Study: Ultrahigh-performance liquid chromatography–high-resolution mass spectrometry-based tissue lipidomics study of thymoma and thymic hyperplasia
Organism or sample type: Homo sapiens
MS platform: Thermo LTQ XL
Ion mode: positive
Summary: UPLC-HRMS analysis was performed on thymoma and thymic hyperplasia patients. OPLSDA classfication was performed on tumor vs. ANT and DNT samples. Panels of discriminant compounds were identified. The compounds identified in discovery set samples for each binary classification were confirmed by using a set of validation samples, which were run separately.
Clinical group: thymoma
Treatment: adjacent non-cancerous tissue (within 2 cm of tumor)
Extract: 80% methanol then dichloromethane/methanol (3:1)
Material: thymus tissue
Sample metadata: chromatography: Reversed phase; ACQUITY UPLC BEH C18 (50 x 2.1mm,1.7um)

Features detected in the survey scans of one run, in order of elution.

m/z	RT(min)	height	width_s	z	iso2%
439.318	1.21	1.0e4	5	-	-
479.311	1.21	7.4e3	4	-	-
457.329	1.21	6.2e3	4	-	-
634.368	1.21	5.6e3	8	-	-
328.320	1.23	3.8e4	4	1	-
230.248	1.23	1.6e4	8	-	-
561.533	1.23	1.5e4	6	1	-
550.384	1.23	1.2e4	10	-	-
273.290	1.23	1.0e4	6	-	-
276.280	1.23	7.1e3	7	-	-
425.372	1.23	6.1e3	10	-	-
274.282	1.23	5.7e3	10	-	-
376.293	1.23	5.7e3	7	-	-
732.478	1.24	2.0e4	10	1	-
428.408	1.24	1.5e4	6	-	-
458.304	1.24	1.4e4	14	-	-
372.099	1.24	1.0e4	5	-	-
423.429	1.24	7.7e3	5	-	-
431.156	1.24	7.3e3	6	-	-
472.356	1.24	6.5e3	13	-	-
274.269	1.24	6.3e3	13	-	-
438.238	1.24	5.5e3	5	-	-
566.342	1.24	5.4e3	11	-	-
664.416	1.26	3.6e4	6	1	-
272.222	1.26	2.9e4	5	-	-
256.227	1.26	2.6e4	5	-	-
366.230	1.26	2.1e4	7	1	-
623.528	1.26	1.8e4	6	1	-
996.759	1.26	1.5e4	5	1	-
665.574	1.26	1.4e4	6	-	-
647.500	1.26	1.1e4	7	-	-
715.487	1.26	1.1e4	5	1	-
564.570	1.26	9.5e3	7	-	-
452.392	1.26	9.2e3	10	-	-
198.737	1.26	8.4e3	9	-	-
396.455	1.26	6.8e3	5	-	-
444.361	1.26	6.3e3	13	-	-
532.226	1.26	6.3e3	15	-	-
373.097	1.26	5.3e3	4	-	-
580.359	1.28	5.6e4	10	1	-
